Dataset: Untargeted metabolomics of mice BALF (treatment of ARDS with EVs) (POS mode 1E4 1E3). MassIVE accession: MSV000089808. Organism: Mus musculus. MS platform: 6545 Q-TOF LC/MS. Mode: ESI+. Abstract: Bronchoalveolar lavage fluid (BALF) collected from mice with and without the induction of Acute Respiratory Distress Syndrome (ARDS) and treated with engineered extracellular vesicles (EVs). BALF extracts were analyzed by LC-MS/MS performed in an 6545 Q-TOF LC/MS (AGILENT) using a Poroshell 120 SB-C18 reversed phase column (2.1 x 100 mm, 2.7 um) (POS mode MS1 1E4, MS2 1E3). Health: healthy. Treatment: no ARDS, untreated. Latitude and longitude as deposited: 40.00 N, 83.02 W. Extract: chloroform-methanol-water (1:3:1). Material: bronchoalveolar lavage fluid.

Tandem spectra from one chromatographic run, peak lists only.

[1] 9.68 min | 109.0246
{"mass_to_charge": [76.927,79.014,79.031,84.959,92.982,94.970,98.972,109.025], "abundance": [30.7,14.6,1.9,15.4,7.6,7.9,2.9,100.0]}

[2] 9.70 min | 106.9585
{"mass_to_charge": [56.944,57.070,59.007,60.986,74.931,75.002,77.003,77.018,78.986,84.959,88.953,89.018,91.055], "abundance": [2.3,3.5,54.3,3.4,100.0,38.6,6.5,17.3,10.3,2.5,7.0,12.0,3.5]}

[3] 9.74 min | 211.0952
{"mass_to_charge": [57.071,68.056,68.981,82.984,84.959,85.971,109.031,117.004,128.944,146.957,147.007,148.958,152.042,161.019,163.201,166.886,175.024,178.959,178.981,180.988,192.933,193.057], "abundance": [68.7,63.4,100.0,14.4,94.6,6.9,14.9,59.6,30.3,38.8,23.1,35.3,7.9,16.3,7.9,19.9,12.6,75.7,73.8,13.6,23.2,31.2]}

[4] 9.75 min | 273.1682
{"mass_to_charge": [121.082,136.904,140.916,140.998,141.138,142.121,160.059,173.113,173.137,181.029,186.917,195.039,204.910,210.119,213.096,213.900,226.831,226.906,230.071,234.942,255.084,273.169], "abundance": [5.8,4.0,4.3,7.8,3.2,2.2,2.6,10.9,1.6,4.2,3.1,4.4,5.0,2.2,2.6,4.5,1.7,3.2,4.5,1.6,3.9,100.0]}

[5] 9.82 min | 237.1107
{"mass_to_charge": [59.062,82.960,84.958,88.955,124.992,125.018,128.942,156.992,160.970,170.931,172.935,173.932,173.974,179.029,186.970,187.116,190.939,192.936,204.984,217.079,218.936,237.115], "abundance": [6.5,33.0,100.0,8.5,50.4,5.9,10.9,10.0,6.4,14.1,20.3,29.6,9.8,8.0,29.8,5.8,51.1,15.4,14.5,7.7,23.7,71.1]}

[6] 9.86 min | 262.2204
{"mass_to_charge": [71.087,84.959,102.092,124.030,132.902,153.916,165.036,169.915,173.026,185.890,198.943,199.024,203.929,211.934,212.947,217.137,218.105,218.213,226.196,240.114,244.205,262.219], "abundance": [14.2,21.8,8.7,8.8,21.6,9.0,11.9,12.0,22.6,12.8,9.9,10.4,9.7,14.1,12.3,8.0,7.7,17.2,62.1,27.8,7.7,100.0]}

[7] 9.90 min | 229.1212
{"mass_to_charge": [109.097,127.113,127.172,130.958,150.968,154.935,160.991,166.965,178.927,192.937,193.006,210.998,213.753,227.159,229.123], "abundance": [19.1,36.5,1.7,12.8,21.7,23.4,31.7,6.9,34.2,12.0,43.5,9.1,7.9,15.1,100.0]}

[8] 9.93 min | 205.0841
{"mass_to_charge": [82.983,84.961,93.002,113.010,120.968,124.964,128.942,134.943,136.990,140.957,147.038,147.062,149.004,152.980,154.976,158.972,160.899,163.073,168.992,172.987,188.000,188.068], "abundance": [7.2,18.1,6.9,10.1,4.8,39.4,7.5,7.4,8.1,15.0,6.0,7.0,8.2,6.8,100.0,10.0,11.6,7.5,22.0,18.3,5.4,6.8]}

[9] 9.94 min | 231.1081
{"mass_to_charge": [84.960,97.050,111.086,113.044,135.105,136.986,139.062,141.076,145.063,150.965,150.995,154.988,156.888,174.050,175.049,185.101,198.907,198.941,199.142,212.942,212.998,231.109], "abundance": [100.0,12.1,12.4,15.1,19.1,12.6,27.1,78.4,10.5,15.4,18.4,26.0,30.7,18.5,25.1,41.0,17.6,13.1,14.2,18.9,19.1,56.9]}

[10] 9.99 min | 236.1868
{"mass_to_charge": [73.063,77.038,81.949,98.095,110.958,141.115,141.986,145.100,172.927,172.955,174.030,190.942,192.940,193.945,196.913,199.965,204.945,204.979,218.012,218.939,221.891,226.141], "abundance": [27.1,52.1,30.5,75.2,74.3,93.7,39.6,27.8,27.3,35.5,51.2,100.0,76.7,35.7,54.3,36.0,69.6,45.3,48.7,45.9,52.9,43.1]}

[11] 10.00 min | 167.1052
{"mass_to_charge": [58.944,74.932,84.960,88.952,88.962,90.969,102.930,102.997,104.947,105.010,106.976,111.984,116.930,120.952,123.932,134.943,136.988,138.966,148.947,149.004,149.045,167.107], "abundance": [11.4,13.0,100.0,49.4,21.8,10.9,10.9,22.9,9.7,13.7,9.4,12.0,10.5,14.9,10.5,11.3,22.4,8.5,16.8,33.0,20.8,27.1]}

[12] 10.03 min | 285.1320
{"mass_to_charge": [84.961,124.952,131.109,181.100,192.908,193.072,196.993,203.986,204.015,206.981,207.067,213.106,218.946,220.857,220.946,231.940,234.963,239.088,239.164,266.864,266.926,285.132], "abundance": [7.0,3.2,5.4,18.2,4.1,9.0,4.7,15.7,2.3,19.7,6.8,3.9,4.0,13.8,2.6,2.9,7.5,3.9,3.8,7.8,4.4,100.0]}

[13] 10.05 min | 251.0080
{"mass_to_charge": [84.961,98.095,100.096,158.980,186.832,190.945,191.107,204.932,205.004,205.203,206.087,206.955,206.984,209.067,215.016,218.943,219.013,222.156,225.933,232.994,233.095,251.009], "abundance": [3.3,2.2,5.5,2.0,4.3,3.4,1.3,2.3,11.3,1.5,1.3,2.2,1.5,1.6,5.6,8.5,6.0,1.5,3.8,6.3,0.9,100.0]}

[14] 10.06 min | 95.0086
{"mass_to_charge": [62.978,66.986,75.004,77.000,84.087,85.990,86.013,86.032,86.882,92.994,95.009], "abundance": [2.7,1.4,10.2,3.2,0.9,12.7,0.9,1.0,1.4,4.7,100.0]}

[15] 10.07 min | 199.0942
{"mass_to_charge": [68.982,83.083,84.042,84.959,85.066,91.003,120.960,120.989,134.942,134.993,136.985,150.963,150.999,153.095,154.947,156.136,163.017,166.957,177.056,180.907,180.974,199.096], "abundance": [51.4,27.9,36.1,78.8,37.7,33.9,71.6,32.9,37.9,29.2,47.2,100.0,71.6,41.1,75.2,32.2,56.9,65.7,31.5,27.7,34.4,31.7]}

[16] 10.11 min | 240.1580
{"mass_to_charge": [157.905,189.888,207.955,208.105,208.129,208.908,208.952,213.891,213.918,221.949,222.077,223.094,230.891,230.927,240.159], "abundance": [14.0,3.4,3.4,1.3,10.0,3.2,10.1,9.9,1.2,3.1,1.3,3.5,7.6,1.5,100.0]}

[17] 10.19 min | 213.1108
{"mass_to_charge": [78.961,82.944,82.960,84.958,86.061,134.942,140.146,148.955,162.864,163.013,165.017,166.964,177.031,180.971,185.104,194.905,194.979,210.862,213.114], "abundance": [21.6,31.8,6.7,38.5,44.8,23.6,94.9,10.9,37.4,89.4,23.3,21.6,11.8,10.7,27.1,82.6,49.7,32.4,100.0]}

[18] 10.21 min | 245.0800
{"mass_to_charge": [84.957,86.097,88.037,150.950,152.014,152.986,167.073,169.056,180.878,180.955,190.931,192.966,194.936,195.989,198.917,201.070,203.062,216.923,224.911,224.937,226.896,227.000], "abundance": [49.9,33.1,95.6,84.7,14.3,18.7,70.1,17.3,46.5,26.0,100.0,71.8,65.4,46.9,75.0,55.0,22.2,21.9,77.0,13.5,18.8,32.4]}

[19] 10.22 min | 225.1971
{"mass_to_charge": [84.960,89.941,120.906,148.928,155.119,160.038,160.990,161.037,172.938,188.935,189.015,192.985,193.109,207.101,207.129,217.268,225.195], "abundance": [100.0,34.6,25.0,24.9,82.9,18.6,55.4,3.7,16.9,69.4,20.6,4.2,12.3,34.9,4.7,3.0,67.1]}

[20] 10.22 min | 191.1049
{"mass_to_charge": [101.059,112.989,113.044,128.941,134.969,145.017,159.111,160.905,162.902,162.961,172.974,173.029,173.134,174.985,191.105], "abundance": [4.3,1.5,2.2,3.3,2.0,2.1,1.4,1.9,5.4,1.9,2.6,0.8,0.9,2.3,100.0]}

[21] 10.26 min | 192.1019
{"mass_to_charge": [72.959,116.973,127.962,145.130,146.982,159.982,159.994,160.060,160.984,172.903,174.963,192.104], "abundance": [3.4,5.2,2.1,3.0,5.9,30.4,21.9,5.3,3.6,2.1,11.3,100.0]}

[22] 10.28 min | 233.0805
{"mass_to_charge": [59.922,74.930,84.960,109.100,111.054,120.964,123.911,136.931,136.975,157.044,172.967,174.892,175.011,177.104,182.995,189.926,214.943,215.024,233.082], "abundance": [6.5,29.1,52.9,9.0,25.0,17.9,20.2,81.3,2.6,5.3,3.4,22.0,13.8,16.7,22.3,28.4,3.6,15.2,100.0]}

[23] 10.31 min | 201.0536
{"mass_to_charge": [70.980,74.931,80.950,84.960,91.055,102.996,111.047,118.920,122.951,124.044,125.062,136.931,138.979,139.094,140.915,140.957,152.935,152.958,156.945,165.044,168.955,171.021], "abundance": [3.1,9.2,3.8,10.6,6.0,4.3,5.6,12.1,8.3,4.2,6.4,100.0,5.1,3.4,5.6,11.4,10.2,6.2,6.5,4.9,3.8,7.8]}

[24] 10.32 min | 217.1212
{"mass_to_charge": [83.084,84.959,98.921,100.973,127.005,136.090,136.982,140.973,148.956,152.905,153.058,159.031,166.938,166.995,170.936,173.029,173.046,182.912,182.933,185.028,186.972,195.121], "abundance": [22.5,100.0,25.8,21.6,59.4,22.5,36.5,15.4,38.7,46.8,13.9,32.1,17.8,38.6,24.4,19.2,38.5,26.1,33.0,24.9,28.1,19.0]}

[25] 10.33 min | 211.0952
{"mass_to_charge": [105.035,119.048,119.064,124.995,134.973,139.004,149.058,152.969,166.961,178.962,178.988,179.025,192.938,192.994,193.245,194.983,202.910,211.095], "abundance": [3.2,2.3,0.8,8.9,2.6,4.1,24.6,4.9,3.7,6.7,3.0,2.9,6.7,1.6,0.5,1.1,3.0,100.0]}

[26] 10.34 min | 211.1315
{"mass_to_charge": [68.023,88.965,105.034,145.088,149.061,159.032,162.982,165.035,168.907,176.986,178.879,178.987,191.900,192.938,192.980,193.043,193.062,202.018,202.046,211.132], "abundance": [1.1,6.1,6.0,1.1,29.7,8.4,3.2,7.3,5.1,12.0,4.2,6.7,6.8,6.2,2.2,6.9,2.0,9.0,0.9,100.0]}

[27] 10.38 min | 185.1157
{"mass_to_charge": [58.960,86.955,97.060,104.958,106.974,120.955,120.980,121.002,121.099,122.912,122.969,134.940,135.901,136.985,140.971,148.957,152.903,152.981,153.030,153.913,166.998,185.115], "abundance": [23.5,12.6,11.9,21.1,34.2,80.5,23.8,36.2,22.6,17.2,84.6,14.0,12.8,100.0,17.1,12.5,32.3,12.0,38.7,19.7,74.9,23.0]}

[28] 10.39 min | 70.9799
{"mass_to_charge": [53.039,70.980], "abundance": [10.1,100.0]}

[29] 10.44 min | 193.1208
{"mass_to_charge": [116.878,121.010,128.981,133.175,143.834,146.938,146.981,160.975,160.993,161.016,161.827,174.961,178.021,179.029,183.950,193.121], "abundance": [0.5,5.8,0.7,1.2,0.8,3.6,1.6,1.5,0.7,7.0,0.9,2.6,3.7,0.5,2.2,100.0]}

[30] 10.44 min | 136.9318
{"mass_to_charge": [90.949,92.965,104.935,105.006,108.993,117.026,117.050,118.921,119.008,122.967,136.931], "abundance": [9.0,1.1,8.6,12.1,14.2,10.6,1.1,6.7,17.0,5.7,100.0]}

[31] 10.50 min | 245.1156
{"mass_to_charge": [67.052,83.087,84.959,84.998,100.113,111.014,111.062,113.028,145.012,157.052,184.169,195.120,198.914,200.155,200.206,214.852,216.894,226.906,226.965], "abundance": [20.8,29.0,72.9,24.6,24.4,73.7,2.0,34.8,11.8,42.3,100.0,5.8,19.3,47.2,3.8,20.8,7.8,27.6,13.3]}

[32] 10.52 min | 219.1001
{"mass_to_charge": [57.070,84.963,84.985,97.064,119.104,127.007,128.980,140.982,149.027,162.910,165.880,168.998,173.046,174.188,174.208,175.908,186.903,186.936,191.035,200.890,200.959,204.969], "abundance": [17.8,66.5,8.9,48.5,100.0,30.2,16.2,39.6,6.6,40.8,32.0,29.9,24.0,34.1,16.1,21.4,86.7,34.5,8.7,12.9,13.0,7.3]}

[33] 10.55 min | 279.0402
{"mass_to_charge": [84.960,88.951,101.009,140.918,141.093,177.125,193.072,197.072,204.918,205.018,209.050,211.079,214.824,214.918,214.941,228.924,234.949,242.938,243.066,247.135,260.946,279.039], "abundance": [100.0,15.2,25.1,55.1,17.1,24.6,21.6,20.1,24.4,55.4,32.7,33.4,14.9,35.4,13.3,14.8,24.2,21.8,14.9,12.9,9.3,75.4]}

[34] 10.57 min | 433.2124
{"mass_to_charge": [151.067,155.042,157.053,168.112,222.922,226.043,245.108,267.155,270.174,291.029,304.972,321.057,322.781,336.785,341.078,363.375,364.383,398.862,401.156,414.999,415.195,433.213], "abundance": [6.5,4.3,4.4,5.0,4.7,4.9,35.5,3.0,6.0,3.7,3.3,3.9,4.5,3.0,5.7,5.5,11.7,4.4,3.7,4.1,15.7,100.0]}

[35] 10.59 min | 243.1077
{"mass_to_charge": [69.983,79.053,84.959,109.104,123.079,137.042,138.979,167.090,170.155,172.968,178.885,178.931,178.953,180.932,192.936,193.073,196.985,205.124,206.893,211.083,223.023,224.912], "abundance": [12.4,7.8,17.2,8.6,12.6,8.8,4.0,8.5,8.3,5.8,4.2,9.4,10.6,7.3,8.4,100.0,14.1,11.6,10.6,13.5,6.6,14.0]}

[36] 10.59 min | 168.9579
{"mass_to_charge": [118.920,119.008,123.113,134.971,136.932,136.969,137.022,150.941,150.991,151.035,152.035,168.957], "abundance": [5.4,4.4,2.8,7.8,100.0,7.8,4.9,4.3,2.6,48.5,5.0,58.3]}

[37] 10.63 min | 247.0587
{"mass_to_charge": [58.063,58.962,82.942,84.960,127.955,140.920,142.980,143.004,153.073,157.102,166.973,170.929,181.996,182.877,191.925,196.985,200.932,201.083,211.005,212.976,214.919,215.065], "abundance": [44.1,59.2,24.0,96.7,60.0,36.4,72.7,74.7,32.5,45.6,29.5,100.0,39.6,34.8,80.8,49.9,25.8,92.6,40.0,49.7,70.1,49.1]}

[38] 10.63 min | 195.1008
{"mass_to_charge": [84.960,116.983,130.963,134.964,146.976,148.955,149.012,162.939,162.995,163.020,163.035,163.953,167.107,176.959,177.033,195.100], "abundance": [3.0,0.9,7.3,2.8,2.0,1.0,1.9,0.6,2.4,2.1,2.0,1.0,3.2,1.3,2.3,100.0]}

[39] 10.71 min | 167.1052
{"mass_to_charge": [116.989,121.101,134.888,134.941,134.959,135.026,135.072,136.984,137.001,149.011,149.045,150.934,167.104], "abundance": [18.7,13.6,22.4,13.4,72.2,21.4,1.6,15.9,34.8,6.7,10.9,4.5,100.0]}

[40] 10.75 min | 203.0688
{"mass_to_charge": [69.032,74.929,84.956,100.992,116.930,120.949,122.968,127.007,128.958,134.945,136.987,138.938,138.963,145.026,152.981,153.038,160.989,166.991,170.934,170.956,170.999,185.003], "abundance": [12.0,49.0,20.7,42.9,44.2,30.5,34.2,37.4,40.1,26.8,16.7,38.6,32.5,39.2,100.0,2.3,11.2,52.1,7.5,34.4,18.0,20.7]}

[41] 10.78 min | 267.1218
{"mass_to_charge": [64.971,84.961,101.098,111.069,123.079,125.095,141.092,160.989,174.880,179.107,184.073,190.947,194.862,210.892,211.017,211.881,216.937,217.940,220.884,230.955,248.903,267.123], "abundance": [7.5,19.5,21.3,9.2,33.2,22.1,10.1,22.1,37.5,27.9,10.9,46.1,11.2,11.1,16.1,44.9,25.6,11.4,8.9,26.4,12.0,100.0]}

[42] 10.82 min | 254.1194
{"mass_to_charge": [74.931,84.959,194.916,216.929,222.146,236.130,236.157,254.119], "abundance": [8.1,19.0,4.2,8.8,2.8,17.3,1.7,100.0]}

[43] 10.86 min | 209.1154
{"mass_to_charge": [56.966,80.946,84.957,109.097,114.963,118.939,128.943,134.877,137.973,145.012,148.965,149.097,161.042,162.972,163.014,172.931,172.953,176.962,190.945,190.961,191.165,209.116], "abundance": [22.3,11.5,100.0,9.9,23.1,15.0,7.9,41.6,7.2,36.3,31.4,23.2,22.4,23.2,21.6,9.4,13.7,10.3,54.2,22.8,19.8,21.4]}

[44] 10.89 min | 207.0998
{"mass_to_charge": [57.034,57.071,81.952,84.960,100.929,130.947,133.022,157.001,159.931,160.936,160.951,161.924,162.125,165.022,170.993,174.929,174.967,174.993,186.914,187.913,188.982,189.066], "abundance": [32.1,26.2,43.9,89.7,43.4,17.4,31.1,100.0,18.4,23.8,33.2,16.7,36.5,17.4,42.5,17.6,20.9,36.2,29.1,24.1,20.2,30.3]}

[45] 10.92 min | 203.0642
{"mass_to_charge": [82.941,84.956,97.063,98.992,104.957,118.973,120.953,122.966,125.042,127.005,132.932,134.941,136.980,138.930,139.058,145.946,152.981,153.099,166.997,170.992,171.012,185.027], "abundance": [12.5,13.9,12.2,23.4,8.1,15.8,20.4,26.1,21.4,59.8,35.7,20.6,15.8,12.2,30.4,12.2,100.0,11.3,68.2,10.9,8.8,11.2]}

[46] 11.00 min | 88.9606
{"mass_to_charge": [56.944,56.964,57.068,59.009,59.039,60.985,71.931,72.938,72.965,72.995,73.027,80.002,80.042,81.964,84.960,84.985], "abundance": [16.6,12.8,32.2,100.0,3.8,41.8,44.7,42.1,2.2,66.8,5.0,83.0,8.5,70.3,52.9,5.5]}

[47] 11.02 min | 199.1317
{"mass_to_charge": [80.947,83.973,84.961,109.099,130.998,134.945,136.921,136.984,144.961,150.962,151.959,154.865,157.970,160.922,163.014,164.927,166.959,166.992,168.987,180.970,186.046,199.131], "abundance": [24.8,15.0,100.0,44.4,31.6,16.4,18.9,35.2,16.9,74.8,17.7,45.3,19.9,35.6,17.1,32.6,94.5,23.9,18.0,21.2,31.3,66.3]}

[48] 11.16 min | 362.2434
{"mass_to_charge": [89.062,114.092,128.072,141.072,182.157,210.150,227.180,275.055,285.173,291.329,326.279,342.219,343.238,343.305,344.727,352.241,352.741,352.806,353.237,353.277,360.185,362.242], "abundance": [5.3,2.2,6.8,3.0,9.9,7.4,7.1,4.4,2.0,2.2,7.2,7.6,40.7,8.1,5.9,85.6,12.9,2.0,17.7,2.5,19.8,100.0]}

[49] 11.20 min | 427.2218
{"mass_to_charge": [61.008,118.993,276.726,286.247,326.868,359.200,359.236,359.668,359.736,370.226,371.229,371.722,372.214,377.713,378.706,380.703,381.218,384.214,404.180,405.187,407.731,417.199], "abundance": [4.2,4.8,6.1,2.7,3.0,5.1,100.0,3.5,34.1,13.2,2.8,4.2,2.5,4.4,3.6,8.5,5.4,3.2,3.2,4.4,2.5,5.7]}

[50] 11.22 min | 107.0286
{"mass_to_charge": [59.007,59.043,74.931,75.002,75.026,75.093,77.016,78.932,88.951,92.976,93.012,107.028], "abundance": [7.4,0.5,14.5,12.6,0.7,0.8,12.4,3.8,7.6,10.6,1.0,100.0]}

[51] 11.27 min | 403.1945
{"mass_to_charge": [70.067,86.096,125.000,164.001,170.150,172.115,208.160,260.025,275.115,275.205,331.749,338.332,338.862,339.158,348.872,354.722,365.018,371.215,373.232,385.186,385.238,403.195], "abundance": [5.1,7.3,6.1,4.7,13.3,5.5,4.7,8.0,12.3,5.9,14.2,6.6,9.1,5.6,5.7,5.8,15.3,6.1,9.2,11.3,11.5,100.0]}

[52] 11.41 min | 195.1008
{"mass_to_charge": [81.034,84.960,84.988,85.035,130.948,138.067,145.008,147.023,148.955,162.939,176.954,176.986,177.031,177.149], "abundance": [16.4,100.0,4.6,2.6,34.8,7.9,14.2,21.6,11.3,2.9,23.5,18.6,12.3,21.1]}

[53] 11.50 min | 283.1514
{"mass_to_charge": [58.065,84.081,84.958,105.032,117.140,139.021,141.119,161.064,205.941,209.132,223.068,226.945,231.980,232.909,232.965,236.860,246.939,250.920,250.958,251.126,266.245,283.151], "abundance": [26.3,5.0,6.9,13.3,17.2,8.2,17.8,14.9,5.7,6.0,6.0,5.6,7.8,9.1,6.9,9.7,5.7,6.3,5.3,100.0,6.0,33.5]}

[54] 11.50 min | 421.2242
{"mass_to_charge": [153.090,175.034,195.069,236.948,249.151,262.947,263.129,267.028,320.844,320.867,328.948,333.201,341.978,343.096,354.855,357.175,361.165,375.014,375.160,389.126,390.196,421.224], "abundance": [3.7,3.1,2.8,2.9,2.5,2.0,2.3,2.2,3.1,1.8,2.2,1.9,1.9,1.8,1.9,2.9,6.3,2.0,3.9,3.0,2.1,100.0]}

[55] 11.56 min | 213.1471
{"mass_to_charge": [61.010,82.945,84.960,85.960,95.085,112.963,118.947,118.985,133.003,134.940,154.892,162.974,163.016,168.942,180.956,180.979,180.990,182.937,194.963,195.081,196.803,213.144], "abundance": [17.7,57.4,100.0,30.8,22.4,13.6,17.9,26.7,14.1,14.1,27.5,17.6,33.8,48.5,18.4,29.2,13.7,12.0,32.8,8.7,7.8,23.8]}

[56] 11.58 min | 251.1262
{"mass_to_charge": [58.960,71.051,84.958,85.067,93.056,128.966,140.983,142.982,173.954,182.956,186.829,200.221,200.916,200.948,214.910,214.938,219.080,222.919,233.088,233.915,241.902,251.123], "abundance": [10.3,16.0,9.9,15.9,100.0,18.2,24.3,10.0,15.1,5.8,15.5,7.5,10.5,15.2,8.9,6.4,9.2,9.3,10.0,6.7,42.9,43.3]}

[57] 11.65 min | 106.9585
{"mass_to_charge": [74.930,74.980,75.001,77.019,79.014,88.954,97.971,106.959], "abundance": [100.0,6.6,9.9,22.5,7.9,14.8,3.7,68.5]}

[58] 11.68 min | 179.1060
{"mass_to_charge": [57.017,57.032,58.960,68.984,89.001,89.018,90.975,115.917,117.030,119.048,131.007,132.904,133.067,133.098,134.998,147.003,147.038,153.921,160.936,161.018,161.097,179.103], "abundance": [15.3,20.8,18.1,25.5,18.2,21.4,27.5,15.7,55.3,23.4,30.9,24.2,100.0,27.8,46.4,28.3,44.2,27.8,45.9,28.1,33.7,33.9]}

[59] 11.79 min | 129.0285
{"mass_to_charge": [58.961,68.982,79.014,84.959,85.025,88.909,89.938,97.004,100.930,100.956,102.949,109.022,110.989,126.985,127.058], "abundance": [8.9,15.5,12.9,18.3,2.1,5.4,9.7,100.0,4.4,7.8,12.8,8.6,8.6,6.2,2.8]}

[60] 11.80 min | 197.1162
{"mass_to_charge": [65.037,65.981,69.030,95.084,96.015,132.978,135.055,142.940,146.964,148.837,148.964,161.991,178.947,192.966], "abundance": [100.0,13.6,49.0,78.8,39.7,21.9,4.8,40.1,7.5,5.4,18.2,37.0,68.6,64.9]}

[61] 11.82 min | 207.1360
{"mass_to_charge": [68.969,84.960,88.978,110.973,117.927,132.888,134.969,135.022,137.027,146.931,146.943,156.967,159.908,160.906,170.931,174.965,181.039,188.934,192.790,192.841,199.014,207.135], "abundance": [26.9,13.1,11.2,28.9,53.8,69.6,84.9,3.3,16.7,30.0,10.7,11.3,99.6,100.0,18.1,27.2,3.0,13.1,98.8,6.9,29.2,41.4]}

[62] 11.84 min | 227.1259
{"mass_to_charge": [81.071,84.956,88.980,89.028,132.976,141.126,141.154,141.172,162.966,162.992,163.033,164.955,176.962,181.105,182.056,191.045,194.932,227.128], "abundance": [56.5,16.4,61.3,3.0,25.4,67.0,7.3,2.2,91.3,13.3,9.1,67.5,27.0,9.8,37.3,20.5,54.8,100.0]}

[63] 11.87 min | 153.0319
{"mass_to_charge": [74.998,84.959,88.950,93.015,120.978,121.020,124.936,135.031,135.115,150.912,153.032], "abundance": [6.1,2.2,5.8,4.7,54.5,5.8,6.5,14.9,11.5,4.1,100.0]}
